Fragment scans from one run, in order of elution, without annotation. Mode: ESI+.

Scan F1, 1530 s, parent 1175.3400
<mz_values>249.1479 280.9152 282.2552 340.9397 355.0562 356.1203 429.1170 430.1211 503.2514 504.1724 591.4365 708.4513 712.3527 953.0922 1087.2307 1117.5826 1126.9991 1131.9204 1134.7300 1139.7747 1140.4688 1141.6213 1146.0099 1151.1207 1157.0876 1157.9659 1158.8562 1160.7046</mz_values>
<intensity_values>36 100 45 39 42 77 92 37 39 63 36 24 26 32 82 62 42 47 41 35 23 24 42 24 58 28 30 44</intensity_values>

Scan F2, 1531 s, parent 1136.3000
<mz_values>283.0504 355.1797 356.1050 357.1199 358.1503 359.0728 430.0804 431.1181 432.0850 433.0970 434.1148 435.2059 506.1721 507.1599 1119.4120</mz_values>
<intensity_values>26 31 43 100 63 48 30 89 76 73 52 23 26 33 42</intensity_values>

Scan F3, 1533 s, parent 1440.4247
<mz_values>325.0366 326.1223 327.0512 341.1076 342.0599 355.0836 356.1257 359.1755 371.2190 372.1799 415.1494 429.2238 430.2827 445.1206 446.2041 503.1634 504.2891 519.1937 520.3264 1136.1575 1145.1979 1219.1426 1353.1306 1354.2277 1356.4681 1423.3929 1424.4668 1431.4835</mz_values>
<intensity_values>33 9 20 65 17 100 40 15 56 23 11 83 32 94 35 31 28 48 14 12 8 8 42 8 10 8 10 8</intensity_values>

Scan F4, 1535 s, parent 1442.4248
<mz_values>341.0746 342.0490 355.0347 356.1764 357.0617 371.1560 372.1537 429.0708 430.0695 431.0863 445.0793 446.1549 447.2035 448.2485 503.1060 505.1301 1174.2479 1220.9772 1248.2358 1262.1603 1336.2833 1354.9874 1356.0913 1407.1710 1410.0549 1423.5297 1424.2795 1425.7667</mz_values>
<intensity_values>18 17 51 46 35 29 28 44 40 19 40 42 15 14 24 17 14 15 17 13 64 100 20 16 22 12 62 12</intensity_values>

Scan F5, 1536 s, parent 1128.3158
<mz_values>147.0663 149.0451 167.0552 207.0327 221.0847 222.0860 225.0433 226.0443 239.0956 266.9998 281.0513 282.0521 285.0101 286.0123 299.0620 300.0632 341.0180 342.0195 344.9769 355.0703 356.0713 359.0291 360.0298 400.9863 401.9865 415.0376 416.0414 429.0885</mz_values>
<intensity_values>16 68 8 18 100 15 73 12 38 16 75 29 36 12 67 22 75 28 14 97 37 63 21 17 9 22 15 21</intensity_values>

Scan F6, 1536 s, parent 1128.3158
<mz_values>147.0659 149.0451 167.0559 207.0326 209.0115 221.0848 225.0434 239.0955 265.0201 266.9990 268.9768 281.0515 283.0313 285.0097 295.1037 299.0622 324.9855 326.9661 341.0184 344.9774 355.0708 359.0291 400.9859 415.0374 418.9973 429.0893 475.0064 821.1548</mz_values>
<intensity_values>14 66 9 14 6 95 64 34 3 21 3 82 4 47 6 61 5 10 76 15 100 64 21 31 8 21 6 3</intensity_values>

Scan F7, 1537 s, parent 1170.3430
<mz_values>639.6002 697.2626 902.2967 953.9916 1113.6747 1117.9867 1118.8717 1122.4847 1125.7146 1127.6991 1130.7904 1135.1111 1145.0310 1146.6141 1152.5728 1153.2954 1155.5317 1159.5276 1160.5566 1161.5472 1164.4447 1165.5426</mz_values>
<intensity_values>14 64 29 50 10 87 62 7 58 36 27 37 48 49 72 100 18 48 45 39 46 16</intensity_values>

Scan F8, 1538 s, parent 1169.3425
<mz_values>690.5804 754.1912 757.4077 845.0186 870.8222 952.6077 968.8872 1000.3359 1032.8252 1096.1436 1110.0815 1113.5746 1114.8702 1117.6477 1124.7451 1125.9640 1126.6309 1127.5132 1128.2567 1130.6654 1131.7742 1143.2648 1145.5540 1146.7067 1149.9839 1152.6818 1156.5955 1159.3583</mz_values>
<intensity_values>18 23 33 40 18 29 37 19 35 21 50 21 33 55 21 40 26 24 34 49 19 27 33 40 29 100 25 40</intensity_values>

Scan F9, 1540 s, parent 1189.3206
<mz_values>266.9294 269.0231 280.9857 282.0097 283.0141 294.9000 299.1262 301.1357 325.0567 326.0616 327.1257 341.0032 342.0238 343.0008 344.8830 355.0650 356.0472 357.0811 358.9807 371.0875 415.0556 429.0500 430.0414 431.0772 503.0920 504.1235 505.1411 578.1566</mz_values>
<intensity_values>7 6 45 17 11 6 14 7 17 6 6 48 16 12 6 100 36 27 9 6 6 100 63 62 46 39 21 7</intensity_values>

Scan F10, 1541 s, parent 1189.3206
<mz_values>251.0286 252.0638 264.9373 266.9665 268.0585 280.9994 281.9951 295.0686 298.9793 299.9809 324.9628 325.9911 327.0126 340.9984 342.0523 355.0522 356.0463 359.0101 369.2183 370.3361 415.1342 416.1477 429.0921 430.0775 503.1259 504.2051 578.1868 1170.9830</mz_values>
<intensity_values>3 3 4 7 4 45 18 8 16 4 12 4 6 31 12 74 28 8 5 3 8 5 100 57 46 32 3 3</intensity_values>

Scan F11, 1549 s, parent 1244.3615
<mz_values>910.9833 931.4326 1180.8208 1188.7659 1189.9103 1195.6326 1206.8978 1208.3201 1210.8591 1212.5850 1223.6466 1224.5634 1227.0989 1227.7777 1232.7815 1237.9398 1238.7944</mz_values>
<intensity_values>75 61 29 20 67 85 38 24 62 22 100 31 33 28 53 29 63</intensity_values>

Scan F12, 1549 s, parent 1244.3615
<mz_values>490.2365 1052.3456 1056.6777 1188.9531 1190.8397 1200.6310 1201.6898 1206.6125 1212.6964 1213.8015 1214.8638 1222.7773 1235.3748 1236.8865 1240.5955</mz_values>
<intensity_values>51 18 33 15 10 36 22 17 42 25 19 14 27 100 15</intensity_values>

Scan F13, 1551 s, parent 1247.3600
<mz_values>461.1650 631.3687 849.1534 870.8655 1084.6405 1089.1865 1115.1326 1144.0159 1159.2838 1187.3840 1191.7618 1193.6345 1195.7340 1198.7781 1204.9232 1208.1210 1209.8656 1212.7317 1217.7760 1221.6262 1224.5111 1233.8488 1236.6975</mz_values>
<intensity_values>38 25 27 11 58 24 69 50 17 56 83 100 19 73 18 48 36 41 23 18 55 25 50</intensity_values>

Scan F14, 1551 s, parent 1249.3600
<mz_values>281.0709 282.0237 282.7502 355.1335 356.1527 415.3822 429.1487 430.2224 564.0608 967.9427 1025.1527 1160.9617 1175.1243 1189.8258 1193.6796 1207.6646 1209.9243 1220.6814 1221.5365 1230.5605 1231.2043 1232.8700 1236.7754 1237.6992 1238.5258 1244.6357 1245.4637 1247.6388</mz_values>
<intensity_values>47 76 29 68 35 34 64 33 49 33 37 90 45 32 48 52 38 100 30 29 64 41 92 28 42 28 29 76</intensity_values>

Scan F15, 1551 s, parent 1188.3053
<mz_values>281.0524 429.2423 503.1317 513.3190 583.6131 674.5380 840.8036 892.1217 946.8271 1027.3765 1101.2628 1104.4484 1128.9850 1130.3951 1131.2905 1132.7697 1135.5774 1139.6470 1141.6859 1147.2264 1149.1389 1150.2729 1153.8135 1156.8717 1165.4467 1171.1782 1171.8376 1174.8096</mz_values>
<intensity_values>49 30 25 23 19 22 24 18 34 21 36 39 21 42 25 31 58 38 19 29 18 29 29 29 18 100 67 56</intensity_values>

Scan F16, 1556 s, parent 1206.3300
<mz_values>281.0626 282.0363 283.0488 299.0448 326.0730 327.0951 341.0462 342.1102 343.0596 344.1443 355.0989 356.0563 357.0696 358.1297 359.0593 429.1003 430.1144 431.0931 432.0695 433.1724 503.1604 504.1320 505.0865 506.1814 507.1600 1173.2264 1188.6133 1189.4689</mz_values>
<intensity_values>51 23 27 16 10 13 21 15 18 10 54 43 43 20 12 76 81 100 34 17 34 40 60 24 17 11 18 36</intensity_values>

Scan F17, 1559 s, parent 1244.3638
<mz_values>629.5770 681.5007 1144.5298 1171.8745 1178.0261 1185.6642 1187.4398 1189.9861 1191.1713 1192.1215 1193.6208 1201.7579 1203.5779 1208.1091 1209.9557 1211.4617 1213.6520 1214.8458 1215.5872 1220.4708 1222.5518 1223.8575 1226.9524 1228.1447 1229.2057 1233.6246 1235.5479 1237.6904</mz_values>
<intensity_values>27 29 65 23 22 25 43 68 20 46 74 29 34 47 28 34 60 81 35 43 54 32 46 23 36 100 43 22</intensity_values>

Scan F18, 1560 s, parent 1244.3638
<mz_values>797.5490 1112.7239 1159.4249 1184.0354 1185.4813 1187.3958 1188.5624 1193.6433 1195.8571 1199.6351 1200.6199 1201.7583 1202.6174 1204.8297 1205.8387 1208.3943 1210.7345 1212.7195 1214.7562 1219.6304 1220.5621 1222.7836 1224.3990 1225.7050 1226.3602 1227.1237 1236.6699 1237.4738</mz_values>
<intensity_values>22 22 25 22 33 100 40 28 23 22 44 51 47 49 74 46 32 43 61 97 58 26 30 69 70 49 23 34</intensity_values>

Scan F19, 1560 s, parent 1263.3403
<mz_values>265.0063 266.9766 281.0111 282.2563 283.0672 299.0066 325.0174 326.0271 327.0633 340.9710 342.0647 343.0874 355.0399 356.1545 357.0483 358.9879 360.0548 369.2088 414.9915 416.1069 429.1050 430.0866 431.0883 503.1219 504.1268 505.0773 577.2808 1246.1223</mz_values>
<intensity_values>6 8 39 12 7 7 10 7 7 28 12 9 100 30 31 4 5 6 8 5 75 40 29 38 22 28 5 4</intensity_values>

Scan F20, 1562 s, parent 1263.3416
<mz_values>265.0928 267.0891 280.9855 282.0709 285.1545 295.1469 299.0828 325.0469 326.0471 326.9669 341.0527 342.0861 355.0970 356.0840 358.9913 369.1539 415.0546 429.0777 430.1489 503.1297 504.0999 577.0952 578.3221 1175.2357 1243.0671 1244.1918 1245.0815 1248.5139</mz_values>
<intensity_values>6 16 42 11 4 4 12 8 5 5 26 17 100 44 8 4 11 93 54 56 38 6 9 3 4 5 9 5</intensity_values>

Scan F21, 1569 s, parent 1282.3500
<mz_values>281.0794 282.0753 283.0285 284.1040 299.1013 327.0277 341.0331 342.9833 355.0482 356.0516 357.0476 358.0756 359.0580 360.1838 417.1807 429.1057 430.0881 431.0684 432.0955 433.1050 503.3105 504.1779 505.1224 506.1549 507.0862 581.2295 1265.2466 1282.3610</mz_values>
<intensity_values>2 1 2 1 1 1 2 2 5 4 6 3 2 1 1 3 4 6 4 2 2 1 4 3 2 1 4 100</intensity_values>

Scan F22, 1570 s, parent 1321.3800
<mz_values>369.4439 688.8588 1025.2504 1039.9340 1232.5859 1261.3370 1267.5771 1268.6682 1277.3262 1278.8942 1280.8013 1281.7334 1284.8723 1292.4012 1298.2954 1301.4062 1306.6387 1308.7142 1313.3964 1314.7422 1316.4041 1319.4290</mz_values>
<intensity_values>63 41 30 11 31 43 39 36 15 34 26 44 21 12 50 39 40 13 100 18 24 9</intensity_values>

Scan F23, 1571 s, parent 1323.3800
<mz_values>282.1978 355.7139 430.0452 504.1278 559.7222 634.4614 709.4794 1036.0281 1095.0221 1101.0906 1133.3323 1194.9144 1234.6248 1238.2041 1251.3164 1264.6604 1265.5372 1268.1464 1272.3914 1278.5076 1281.5374 1282.8778 1285.4484 1291.3699 1306.4120 1308.7821 1310.5117 1323.3898</mz_values>
<intensity_values>8 10 5 6 7 6 7 6 7 8 5 6 12 8 5 11 6 6 5 6 5 6 10 10 12 12 6 100</intensity_values>

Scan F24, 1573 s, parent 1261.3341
<mz_values>429.0993 778.5396 809.3704 947.9725 1033.8860 1039.9099 1049.0955 1065.6654 1173.9543 1177.7574 1202.1927 1204.8387 1206.6029 1208.7056 1213.8563 1215.2478 1218.1312 1219.7559 1224.2725 1225.7373 1226.6523 1230.7102 1241.5818 1244.1466 1245.2969 1247.7089 1253.5627 1256.6063</mz_values>
<intensity_values>14 16 16 14 17 17 16 16 22 49 30 18 18 27 29 14 14 19 34 14 15 33 17 100 41 41 17 15</intensity_values>

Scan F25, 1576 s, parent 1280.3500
<mz_values>280.9517 281.9957 283.0275 327.0496 341.0449 342.0461 343.0998 355.0850 356.1701 357.0949 358.1638 359.1612 361.0571 429.0522 430.0619 431.0702 432.2180 433.0656 503.0662 504.1269 505.1339 506.1982 507.1579 579.2932 1246.1193 1247.1895 1262.7599 1263.4287</mz_values>
<intensity_values>46 26 25 24 21 20 16 100 88 65 16 18 16 67 61 62 30 27 47 43 64 12 18 15 14 16 20 52</intensity_values>

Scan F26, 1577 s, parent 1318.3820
<mz_values>554.5439 939.8950 979.6511 1036.0662 1046.0569 1049.0511 1124.2970 1175.8025 1224.9781 1233.3914 1255.9825 1257.7383 1259.3936 1261.7749 1264.7933 1266.9293 1272.4659 1279.4526 1280.4146 1281.3810 1282.7194 1289.6339 1291.5958 1295.2164 1297.4043 1299.8907 1300.5974 1302.1737</mz_values>
<intensity_values>25 23 48 50 25 20 39 42 35 39 29 31 36 100 48 39 21 58 90 25 37 37 25 82 21 31 43 87</intensity_values>

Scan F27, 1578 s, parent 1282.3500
<mz_values>103.9485 132.9626 140.0931 149.0455 177.8188 221.0857 225.0441 247.8719 285.0100 338.2332 363.2729 388.7457 451.8784 513.2101 551.4759 656.4691 956.8532 1133.7072 1168.8190 1181.6848</mz_values>
<intensity_values>66 70 63 84 69 88 100 62 78 68 63 77 75 95 70 80 74 85 79 72</intensity_values>

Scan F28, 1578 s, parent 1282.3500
<mz_values>281.0801 282.0867 283.0540 284.0091 341.0807 342.1683 343.0129 344.0985 355.0954 356.0978 357.0513 358.1549 359.1397 361.0421 429.1683 430.1221 431.2195 432.2949 433.2315 503.3160 504.1869 505.0812 506.2270 507.2568 1029.7870 1251.7683 1263.9845 1265.2906</mz_values>
<intensity_values>52 16 20 22 37 20 25 30 54 40 76 43 44 19 57 78 100 56 27 31 42 35 35 25 18 17 25 71</intensity_values>

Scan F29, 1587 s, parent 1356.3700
<mz_values>281.1016 282.0815 283.1778 325.9949 327.0283 341.0251 341.9937 343.0797 344.0585 355.1070 356.0782 357.0771 358.0453 359.0631 360.0520 429.1111 430.0843 431.0815 432.0936 433.1446 503.0883 504.1652 505.0840 506.1951 507.0610 1321.9324 1338.2144 1339.2496</mz_values>
<intensity_values>21 12 14 13 17 30 10 29 11 64 63 93 35 27 10 55 73 100 52 36 17 26 37 29 21 10 13 25</intensity_values>

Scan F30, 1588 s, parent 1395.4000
<mz_values>429.2123 469.1251 762.8125 1082.0685 1251.9753 1328.6378 1330.8589 1331.6458 1340.0529 1344.4913 1353.4567 1356.4106 1359.7644 1368.6851 1383.8577</mz_values>
<intensity_values>71 39 48 9 99 59 16 30 12 11 100 32 49 21 20</intensity_values>

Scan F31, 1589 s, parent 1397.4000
<mz_values>341.1326 347.9999 355.0924 416.2384 478.0165 489.0209 504.0276 690.4339 1009.1162 1100.5728 1309.1268 1312.3827 1333.5677 1336.8887 1338.4714 1343.7091 1352.7942 1353.4795 1360.9835 1363.2906 1369.3530 1370.3030 1371.5944 1378.2700 1383.5393 1388.6340 1391.5192 1395.0516</mz_values>
<intensity_values>56 34 23 39 27 24 22 21 29 33 48 19 37 31 26 28 28 21 52 19 100 39 60 22 35 20 35 38</intensity_values>

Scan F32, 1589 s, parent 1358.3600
<mz_values>343.0278 355.1773 356.1360 357.1241 358.0526 359.1324 429.1714 430.1044 431.1302 432.1731 433.2028 506.1062 507.0967 1341.3470 1358.3444</mz_values>
<intensity_values>1 1 1 2 1 1 1 1 3 2 1 1 1 1 100</intensity_values>

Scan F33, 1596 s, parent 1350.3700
<mz_values>125.9836 141.0528 147.0651 149.0451 167.0558 207.0323 221.0849 225.0437 239.0955 251.0043 260.3289 267.0004 281.0516 285.0102 295.1047 299.0621 308.1893 341.0191 344.9759 355.0708 359.0297 400.9876 415.0360 429.0887 474.9975 494.4608 587.6094 1212.5225</mz_values>
<intensity_values>6 6 18 72 12 18 100 64 28 7 5 18 87 31 8 74 5 58 16 100 54 17 40 22 7 6 7 5</intensity_values>

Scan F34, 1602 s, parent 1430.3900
<mz_values>149.0445 167.1959 189.8006 209.8114 221.0857 225.0415 277.0439 305.7026 341.0164 359.0327 490.5717 492.6025 583.1747 655.3900 663.7109 673.1789 698.4512 703.4791 1373.0286 1396.8667</mz_values>
<intensity_values>100 54 74 56 92 84 62 58 64 83 61 58 68 62 64 52 59 71 56 65</intensity_values>

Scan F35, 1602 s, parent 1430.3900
<mz_values>325.0443 326.0797 327.0056 328.9716 341.0579 342.0111 343.0447 344.0349 345.0692 355.0243 356.0873 357.0369 358.1089 359.1443 416.0312 429.0502 430.0919 431.0664 432.1168 433.0388 503.1809 504.1158 505.1315 506.0585 507.1636 508.1086 579.0805 1430.3928</mz_values>
<intensity_values>3 2 3 2 7 5 6 2 3 12 11 12 7 2 2 12 11 15 8 7 6 4 9 8 4 1 1 100</intensity_values>

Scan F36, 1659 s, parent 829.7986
<mz_values>95.0853 97.1012 109.1014 135.1169 225.2218 254.2862 272.2970 523.4732 570.5480</mz_values>
<intensity_values>7 2 4 3 11 3 7 39 100</intensity_values>

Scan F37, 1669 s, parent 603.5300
<mz_values>135.1700 177.2114 247.3095 248.2840 249.2687 263.3086 264.3133 265.3291 266.3148 267.3333 319.3561 320.3473 321.3378 322.3511 337.3359 338.3652 339.3615 340.3758 341.3791 510.5530 511.6802 528.6114 529.5753 546.6171 547.6177 584.6866</mz_values>
<intensity_values>14 7 21 6 5 34 25 100 25 7 56 54 32 10 9 10 36 17 8 14 6 33 26 40 16 11</intensity_values>

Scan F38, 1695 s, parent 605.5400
<mz_values>266.3358 319.3356 320.3606 321.3481 322.3489 323.3691 339.3743 340.3655 341.3636 512.5919 529.7381 530.5822 531.5641 548.5744</mz_values>
<intensity_values>100 10 11 24 25 7 24 32 11 5 5 37 9 10</intensity_values>

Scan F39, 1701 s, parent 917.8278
<mz_values>576.7529 589.6367 590.6280 591.7263 592.6712 593.7271 594.8013 595.8607 601.7419 602.7059 603.6685 604.6581 617.6295 618.6625 619.6928 620.7239 629.7525 630.6603 632.7545 633.8753 634.7430 635.6306 644.6776 646.7788 882.8785 898.8467 899.9765 900.9645</mz_values>
<intensity_values>3 6 9 8 13 3 3 3 14 22 35 46 74 100 18 21 17 25 6 3 5 3 5 4 8 3 27 65</intensity_values>

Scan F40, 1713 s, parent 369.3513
<mz_values>95.1133 121.1637 135.1143 147.0988 149.1599 161.1521 163.1650 165.1879 175.1566 179.2079 189.1674 193.1980 201.1716 203.1922 205.2260 215.1857 219.1968 229.2019 233.2537 243.2142 245.2407 247.2228 257.2581 259.2488 271.2920 273.2500 285.2824 287.2764</mz_values>
<intensity_values>12 10 44 44 35 61 15 11 36 15 42 11 16 47 22 35 28 27 61 100 13 20 55 53 10 39 14 59</intensity_values>

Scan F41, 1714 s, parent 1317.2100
<mz_values>610.5996 731.2336 757.3273 763.9767 844.1835 948.5340 1036.8711 1061.1089 1091.1095 1196.6459 1201.2687 1215.7220 1240.4500 1253.8745 1257.0938 1260.1888 1266.1010 1267.9913 1269.0186 1273.1761 1274.1519 1280.3458 1281.6606 1298.0193 1299.0938 1299.8763 1300.6058 1303.4347</mz_values>
<intensity_values>24 22 13 21 19 14 52 34 15 25 37 13 21 18 16 32 18 43 66 25 18 35 13 40 100 70 40 18</intensity_values>

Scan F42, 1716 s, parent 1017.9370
<mz_values>243.1951 287.3088 369.3565 493.4998 565.5364 647.6368 649.6282 661.6201 729.6910 737.7339</mz_values>
<intensity_values>2 2 100 9 8 27 61 3 4 3</intensity_values>

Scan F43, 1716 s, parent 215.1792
<mz_values>81.0948 83.0799 95.1236 105.0900 107.0715 119.0913 121.0992 131.0745 133.1255 145.1698 147.1431 149.0861 159.1554 173.1587 187.1727 197.2308</mz_values>
<intensity_values>14 2 11 26 16 56 30 14 84 42 17 3 100 57 86 2</intensity_values>

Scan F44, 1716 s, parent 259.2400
<mz_values>81.1112 95.1205 107.0663 109.1253 119.1092 121.1259 123.1511 133.1461 135.1435 136.1817 137.1506 147.1290 149.1383 151.1588 161.1792 162.1513 163.1834 175.1799 176.1819 177.1773 179.2184 189.2011 203.2176 217.2136 231.2054</mz_values>
<intensity_values>7 24 10 15 17 12 10 44 17 3 7 87 32 10 39 7 33 47 8 27 4 44 100 19 17</intensity_values>

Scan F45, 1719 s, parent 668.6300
<mz_values>137.0462 217.1208 283.2638 311.2950 441.6750 496.3236 650.6475 668.6228</mz_values>
<intensity_values>5 4 100 89 5 5 6 23</intensity_values>

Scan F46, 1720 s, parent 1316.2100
<mz_values>595.3558 602.6408 604.7883 765.3894 911.0563 932.0527 984.3882 1035.5618 1060.2263 1114.0504 1115.7614 1138.8959 1199.6339 1202.1417 1253.9689 1257.6626 1258.3678 1264.0621 1268.0321 1269.7937 1271.4161 1273.6676 1279.0662 1284.5708 1297.6516 1298.7073 1299.3285 1299.9681</mz_values>
<intensity_values>8 7 10 16 15 8 25 9 10 10 13 13 24 17 28 21 23 16 20 42 13 18 14 24 57 100 10 14</intensity_values>

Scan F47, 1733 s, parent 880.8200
<mz_values>551.5544 577.6254 578.6167 579.6093 580.5988 581.5662 605.6546 606.6213 607.6008 862.8440 863.9617</mz_values>
<intensity_values>7 25 79 100 79 78 22 76 92 3 19</intensity_values>

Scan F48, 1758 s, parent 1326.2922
<mz_values>475.4050 483.5825 580.2574 645.4957 674.6815 675.6018 694.7780 875.1926 896.6323 904.8740 1020.9370 1043.2206 1055.1331 1207.2266 1253.7507 1266.8870 1267.5624 1271.1368 1272.1339 1273.2926 1275.8619 1277.1123 1279.9967 1281.2985 1282.8813 1291.7069 1297.2922 1309.2051</mz_values>
<intensity_values>37 30 30 31 36 36 41 29 25 15 45 45 48 44 17 43 20 14 43 46 20 22 41 100 45 41 15 60</intensity_values>

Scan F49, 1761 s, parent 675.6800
<mz_values>109.1012 121.1012 135.1168 147.1169 148.1198 149.1323 161.1332 175.1491 305.2458 306.2491 307.2520 369.3524 370.3554 371.3590</mz_values>
<intensity_values>3 2 2 4 3 2 5 2 86 100 29 10 19 10</intensity_values>

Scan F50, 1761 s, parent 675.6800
<mz_values>305.2538 306.2386 307.2162 369.3965 370.4016 371.4109</mz_values>
<intensity_values>95 100 28 2 4 3</intensity_values>

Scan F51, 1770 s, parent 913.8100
<mz_values>599.7292 600.6696 605.6562 606.6796 608.6921 627.7302 628.6852 629.6558 630.6603 655.7878 656.7158</mz_values>
<intensity_values>6 11 4 8 4 48 100 25 46 7 13</intensity_values>

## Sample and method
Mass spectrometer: LTQ Velos ETD
Sample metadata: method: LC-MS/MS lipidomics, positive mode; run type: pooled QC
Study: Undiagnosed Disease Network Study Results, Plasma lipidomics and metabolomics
